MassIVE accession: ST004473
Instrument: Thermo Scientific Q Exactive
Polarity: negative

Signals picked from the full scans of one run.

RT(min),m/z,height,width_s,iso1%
2.67,343.140,2.7e6,12,-
2.68,215.093,1.4e7,5,11
2.68,99.045,5.1e6,7,-
2.68,329.161,4.8e6,6,21
2.68,327.145,3.8e6,7,20
2.68,227.093,3.6e6,7,-
2.68,463.328,3.3e6,3,31
2.68,225.113,3.2e6,5,-
2.68,165.041,2.9e6,4,-
2.68,231.088,2.9e6,9,-
2.68,187.098,2.8e6,8,-
2.68,155.071,2.7e6,8,-
2.68,255.124,2.6e6,12,-
2.68,361.151,2.3e6,5,-
2.68,371.208,2.1e6,14,-
2.68,127.040,1.9e6,28,-
2.68,359.208,1.8e6,9,-
2.68,375.203,1.8e6,6,-
2.68,267.124,1.6e6,8,-
2.68,349.151,1.6e6,3,-
2.68,363.167,1.5e6,9,-
2.68,239.093,5.6e6,7,13
2.68,185.082,5.5e6,4,12
2.68,257.140,5.1e6,7,-
2.68,313.166,3.3e6,5,18
2.68,287.114,3.2e6,8,14
2.68,199.098,3.2e6,5,-
2.68,87.009,3.1e6,7,-
2.68,303.145,2.9e6,7,17
2.68,347.171,2.5e6,8,-
2.68,213.113,2.2e6,5,-
2.68,303.182,1.6e6,5,-
2.68,289.166,1.6e6,5,-
2.68,139.076,1.6e6,7,-
2.69,134.895,6.2e6,2,-
2.69,185.118,5.0e6,4,13
2.69,271.119,4.8e6,11,14
2.69,245.103,4.3e6,6,14
2.69,97.066,2.3e6,10,-
2.69,136.892,2.1e6,1,-
2.69,144.046,2.0e6,3,-
2.69,241.108,4.7e6,6,14
2.69,317.161,2.6e6,8,19
2.69,317.125,2.6e6,11,-
2.69,333.156,2.4e6,4,-
2.70,331.140,8.5e6,6,16
2.70,201.077,4.0e6,4,-
2.70,319.140,3.5e6,3,14
2.70,407.148,1.7e6,3,-
2.70,321.156,1.5e6,3,-
2.70,305.161,1.5e6,4,-
2.70,439.283,1.5e6,3,-
2.70,349.143,3.5e6,3,18
2.70,409.164,1.9e6,3,24
2.70,289.085,1.5e6,2,-
2.70,602.346,1.5e6,3,34
2.71,351.122,4.1e6,3,17
2.71,407.184,1.9e6,3,25
2.71,363.122,1.8e6,3,-
2.71,291.101,1.8e6,3,-
2.71,349.106,1.6e6,3,-
2.71,277.085,1.6e6,3,-
2.71,365.247,5.8e7,4,21
2.71,393.278,2.7e7,4,22
2.71,293.080,5.1e6,3,13
2.71,353.138,2.8e6,3,-
2.71,299.223,2.3e6,3,-
2.71,337.143,2.3e6,2,-
2.71,279.101,2.2e6,3,-
2.71,335.127,2.2e6,3,-
2.71,321.112,2.2e6,3,20
2.71,309.111,2.2e6,3,-
2.71,337.107,2.0e6,3,-
2.71,301.202,2.0e6,5,-
2.71,323.127,1.7e6,3,-
2.71,293.117,1.7e6,3,-
2.71,251.070,1.6e6,3,-
2.72,307.096,7.8e6,3,14
2.72,171.103,4.5e6,5,-
2.72,285.208,3.9e6,3,20
2.72,295.096,2.9e6,3,-
2.72,257.176,2.1e6,4,-
2.72,315.218,1.8e6,4,-
2.72,237.054,1.5e6,4,-
2.72,423.180,1.5e6,4,-
2.72,500.279,2.2e6,4,24
2.72,243.160,2.1e6,5,-
2.72,599.321,2.0e6,4,35
2.72,524.278,1.7e6,5,34
2.72,143.071,1.6e6,31,-
2.72,323.091,1.5e6,5,-
2.73,578.302,6.4e6,5,30
2.73,530.302,6.2e6,5,25
2.73,558.334,6.0e6,5,29
2.73,480.310,2.7e6,6,27
2.73,554.302,2.5e6,4,25
2.73,602.303,2.1e6,4,38
2.73,452.279,2.1e6,4,25
2.73,98.967,2.8e6,30,-
2.74,96.970,7.1e6,30,-
2.76,70.946,5.6e6,23,-
2.76,816.533,2.1e6,24,45
2.76,319.241,1.7e6,7,-
2.76,142.973,6.2e6,23,-
2.76,195.976,5.5e6,23,-
2.76,89.970,2.6e6,19,-
2.76,144.970,2.1e6,20,-
2.77,140.976,6.3e6,22,-
2.77,248.980,1.5e6,23,-
2.78,159.066,1.8e6,24,9
2.79,72.943,5.0e6,22,-
2.79,87.973,3.9e6,19,-
2.79,197.973,2.8e6,23,-
2.81,301.983,1.6e6,23,-
2.81,193.979,4.4e6,24,-
2.82,145.051,1.9e6,22,-
2.86,117.019,8.8e6,26,-
2.86,89.024,5.6e6,29,-
2.86,75.009,2.6e6,29,-
2.86,131.035,1.7e6,22,-
3.08,92.928,3.5e6,36,-
3.08,128.035,2.4e6,37,-
3.09,94.925,2.4e6,34,-
3.16,254.982,4.1e6,9,-
3.16,141.017,1.9e6,51,5
3.22,86.000,2.1e6,18,-
3.77,158.061,1.2e7,11,10
3.77,283.265,8.5e6,9,20
3.82,365.247,1.8e6,13,21
3.83,255.233,8.2e6,10,16
3.89,189.004,7.2e6,9,7
3.89,117.019,4.3e6,13,-
3.89,89.025,3.1e6,13,4
3.89,161.009,2.4e6,9,-
3.92,173.046,4.7e6,11,8
3.92,248.998,1.8e6,7,11
3.93,223.997,1.9e6,8,7
4.02,167.035,1.9e6,4,9
4.03,215.093,6.7e6,5,11
4.03,229.108,3.6e6,4,13
4.03,259.119,2.4e6,4,15
4.03,273.135,2.3e6,4,13
4.03,844.565,1.9e6,7,57
4.03,157.123,1.9e6,5,11
4.03,293.176,1.6e6,3,18
4.04,213.150,1.0e7,3,13
4.04,241.145,2.9e6,4,13
4.04,227.166,2.0e6,3,15
4.04,299.187,1.8e6,3,20
4.04,243.124,2.5e6,4,15
4.04,157.051,2.2e6,5,9
4.04,257.140,1.5e6,4,15
4.05,257.103,3.0e6,5,13
4.05,840.533,1.7e6,7,52
4.05,816.533,3.1e6,7,49
4.05,840.577,1.9e6,4,51
4.09,96.970,6.6e6,7,-
4.09,98.967,2.5e6,7,-
4.10,792.533,1.5e6,8,47
6.68,354.986,1.5e6,126,-
6.68,462.990,1.5e6,128,-
6.72,248.980,1.6e6,127,-
6.75,70.946,1.0e7,114,-
6.75,142.973,8.6e6,131,-
6.75,195.976,6.9e6,165,-
6.75,87.973,5.3e6,123,-
6.75,197.973,3.5e6,153,-
6.75,144.970,2.9e6,128,-
6.75,330.482,1.5e6,129,-
6.75,329.483,1.8e6,125,-
6.76,356.983,1.7e6,127,-
6.77,140.976,8.8e6,136,-
6.78,193.979,5.4e6,157,-
6.78,74.940,1.9e6,100,-
6.78,301.983,1.7e6,143,-
6.80,72.943,9.3e6,109,-
6.80,89.970,3.7e6,123,-
6.80,125.946,1.8e6,116,-
6.80,123.949,1.8e6,118,-
6.86,173.046,4.9e6,11,9
6.87,143.071,2.5e6,12,8
6.87,524.279,2.9e6,5,29
6.88,558.334,1.9e7,5,29
6.88,530.302,1.8e7,5,27
6.88,578.303,1.1e7,4,31
6.88,480.310,9.9e6,5,25
6.88,452.279,5.9e6,5,23
6.88,599.321,5.4e6,4,31
6.88,554.303,5.4e6,5,29
6.88,500.279,3.7e6,6,29
6.88,602.303,3.3e6,5,35
6.88,524.300,2.1e6,6,25
6.88,582.378,1.7e6,7,35
6.88,556.318,1.5e6,5,37
6.88,619.290,1.5e6,5,34
6.88,554.347,1.6e6,7,29
6.90,145.051,3.6e6,15,7
6.90,101.024,1.6e6,16,-
6.95,129.056,3.7e6,12,7
6.96,92.928,4.5e6,11,-
